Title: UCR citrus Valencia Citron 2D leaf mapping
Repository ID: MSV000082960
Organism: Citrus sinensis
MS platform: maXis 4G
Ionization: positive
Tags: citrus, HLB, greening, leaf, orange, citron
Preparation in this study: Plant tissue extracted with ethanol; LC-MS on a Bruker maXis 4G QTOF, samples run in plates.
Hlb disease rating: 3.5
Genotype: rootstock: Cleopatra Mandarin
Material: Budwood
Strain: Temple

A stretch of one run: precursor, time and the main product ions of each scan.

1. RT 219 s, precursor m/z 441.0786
strong (>30%): 441.0744
medium (5-30%): 110.9758 138.0623 149.0604 177.0525 215.0319 237.0937 271.0594 288.0724 325.1055 337.0463 338.0958 391.0555 391.6778

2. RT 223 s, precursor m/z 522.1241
strong (>30%): 274.0701 522.1250
medium (5-30%): 275.0726
weak (<5%): 226.0943 231.0495 293.1473 482.1499 507.4979 520.2624

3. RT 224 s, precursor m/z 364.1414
strong (>30%): 157.0983 210.0698 229.0927 245.0941 250.1068 259.1078 263.0965 271.1187 272.0954 280.1104 281.1028 302.1097 310.1302 353.1354

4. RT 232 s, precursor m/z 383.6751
strong (>30%): 383.6750
medium (5-30%): 374.6684 375.1709
weak (<5%): 217.0875 260.1177 304.1207 313.1400 354.6715 360.6675 368.6711 369.1696 369.6751 375.6676 376.6835

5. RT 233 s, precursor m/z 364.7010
strong (>30%): 86.0951
medium (5-30%): 98.0582 136.0726 157.0996 193.1040 224.1012 242.1172 264.1343 307.1880 308.1557 327.1927 339.1666 345.1597 363.1813

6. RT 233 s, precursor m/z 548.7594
strong (>30%): 383.6765
medium (5-30%): 179.0713 374.6710 384.1759 384.6801
weak (<5%): 161.0554 180.0892 267.2297 316.0793 355.1159 361.6849 375.1055 385.1663 385.6750

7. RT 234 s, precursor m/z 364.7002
strong (>30%): 86.0951
medium (5-30%): 136.0725 242.1127 264.1340 282.1508 308.1267 308.1549 333.0767 338.0715 339.1610 349.1845 354.1608 354.6758 363.1298

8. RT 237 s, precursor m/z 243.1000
strong (>30%): 243.1037
medium (5-30%): 159.0443 189.0524 201.0510 215.0710
weak (<5%): 133.0333 146.0746 157.0151 172.0871 177.0514 187.0369 187.1069 200.0455 227.0700

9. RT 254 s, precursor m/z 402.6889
strong (>30%): 402.6888
medium (5-30%): 130.0638
weak (<5%): 131.0684 170.0582 338.1591 338.6670 339.1577 339.6600 353.1592 353.6757 360.1805 388.6902 389.1945 393.6787

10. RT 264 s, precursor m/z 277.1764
strong (>30%): 277.1759
medium (5-30%): 159.0191 203.0562 211.9190 225.1086 226.0251 234.0501 234.9500 235.0351 235.1697 252.9459 255.2818 258.1379 259.0490

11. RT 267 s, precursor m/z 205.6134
strong (>30%): 194.1063 203.1105
medium (5-30%): 110.9729 143.0496 146.0766 160.0723 164.0723 170.0972 173.0997 176.0961 185.0444 185.1001 203.0636
weak (<5%): 134.0455

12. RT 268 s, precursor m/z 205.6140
strong (>30%): 194.1071 203.1096
medium (5-30%): 99.0812 141.0586 144.0655 149.0307 156.0811 164.0801 170.0926 176.0940 183.0202 185.0992 189.0424 189.1116
